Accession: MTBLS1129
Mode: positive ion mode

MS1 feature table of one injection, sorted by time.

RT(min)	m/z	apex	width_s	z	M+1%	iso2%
3.31	744.866	1.3e4	2	-	-	-
3.31	819.342	1.0e4	3	-	-	-
3.32	712.010	2.7e4	2	-	-	-
3.32	905.914	2.0e4	2	-	-	-
3.32	819.148	1.6e4	3	-	-	-
3.32	744.681	1.5e4	2	-	-	-
3.32	285.131	1.3e4	2	-	-	-
3.32	996.510	1.3e4	4	-	-	-
3.32	909.934	1.3e4	2	-	-	-
3.32	910.050	1.1e4	4	-	-	-
3.32	909.823	1.1e4	4	3	101	-
3.32	682.795	7.8e3	3	-	-	-
3.32	666.854	7.3e3	2	2	71	-
3.32	745.047	5.9e3	2	-	-	-
3.32	910.389	5.3e3	3	-	-	-
3.32	996.910	4.5e3	3	-	-	-
3.32	575.993	3.6e3	3	-	-	-
3.32	557.312	3.6e3	2	-	-	-
3.32	257.975	3.4e3	6	-	-	-
3.32	906.099	1.7e4	3	-	-	-
3.32	714.728	1.3e4	4	-	-	-
3.32	857.572	8.6e3	3	-	-	-
3.32	849.966	8.5e3	4	-	-	-
3.32	910.271	7.0e3	2	-	-	-
3.32	725.177	5.2e3	4	-	-	-
3.32	725.024	4.6e3	2	-	-	-
3.32	724.852	4.4e3	3	-	-	-
3.32	869.812	4.2e3	2	-	-	-
3.32	752.398	3.9e3	3	-	-	-
3.32	715.072	3.6e3	2	-	-	-
3.32	576.319	3.5e3	3	-	-	-
3.33	185.114	2.1e4	3	-	-	-
3.33	712.152	2.1e4	4	-	-	-
3.33	767.007	1.6e4	3	-	-	-
3.33	769.700	1.3e4	3	-	-	-
3.33	591.643	1.3e4	2	3	82	-
3.33	906.283	1.1e4	3	-	-	-
3.33	857.469	9.7e3	4	-	-	-
3.33	849.859	8.8e3	3	-	-	-
3.33	772.695	8.7e3	3	-	-	-
3.33	651.362	8.6e3	4	-	-	-
3.33	604.623	7.0e3	4	-	-	-
3.33	952.523	6.5e3	4	-	-	-
3.33	247.086	6.1e3	3	-	-	-
3.33	713.944	5.9e3	3	-	-	-
3.33	623.135	5.7e3	4	-	-	-
3.33	952.412	5.6e3	4	3	107	-
3.33	772.875	5.1e3	4	-	-	-
3.33	771.425	4.3e3	4	-	-	-
3.33	952.853	3.9e3	5	-	-	-
3.33	942.411	3.9e3	2	-	-	-
3.33	714.174	3.7e3	4	-	-	-
3.33	766.856	2.4e4	3	-	-	-
3.33	939.739	2.4e4	3	-	-	-
3.33	712.294	1.3e4	3	-	-	-
3.33	767.160	6.6e3	3	-	-	-
3.33	943.951	5.8e3	2	-	-	-
3.33	944.069	5.6e3	3	-	-	-
3.33	771.238	5.2e3	3	-	-	-
3.33	726.860	5.1e3	2	2	64	-
3.33	714.054	5.1e3	4	-	-	-
3.33	651.517	3.4e3	2	-	-	-
3.34	705.643	8.9e3	4	-	-	-
3.34	714.896	7.6e3	3	-	-	-
3.34	857.672	6.5e3	5	-	-	-
3.34	604.767	3.7e3	4	-	-	-
3.34	604.287	3.7e3	3	-	-	-
3.34	942.183	3.5e3	2	3	97	-
3.34	943.844	3.4e3	2	3	169	-
3.34	715.672	7.3e3	2	-	-	-
3.34	279.096	7.2e3	3	-	-	-
3.34	858.611	6.7e3	2	-	-	-
3.34	762.374	5.7e3	2	2	71	-
3.34	944.294	4.9e3	4	-	-	-
3.34	713.729	4.4e3	3	-	-	-
3.34	846.670	4.3e3	5	-	-	-
3.34	604.295	3.5e3	3	-	-	-
3.35	858.409	7.9e3	3	-	-	-
3.35	715.509	6.1e3	3	2	47	-
3.35	858.812	5.1e3	3	-	-	-
3.35	603.284	4.6e3	3	3	83	-
3.35	598.312	4.6e3	3	2	49	-
3.35	737.893	7.7e3	2	2	131	-
3.35	672.348	5.6e3	3	2	73	-
3.35	516.546	5.5e3	2	-	-	-
3.35	516.296	4.7e3	2	2	83	-
3.35	708.384	4.6e3	4	-	-	-
3.36	536.280	2.6e4	2	2	61	-
3.36	738.140	1.2e4	2	2	44	-
3.36	769.790	6.0e3	3	-	-	-
3.36	725.319	4.3e3	3	-	-	-
3.36	688.060	3.6e3	2	-	-	-
3.36	983.847	3.4e3	2	3	96	-
3.36	940.408	1.3e4	6	-	-	-
3.36	563.765	6.3e3	2	2	76	-
3.36	724.656	4.2e3	2	-	-	-
3.37	942.394	2.3e4	2	2	75	-
3.37	940.294	1.8e4	6	-	-	-
3.37	641.249	1.1e4	2	3	90	-
3.37	594.547	7.3e3	3	2	43	-
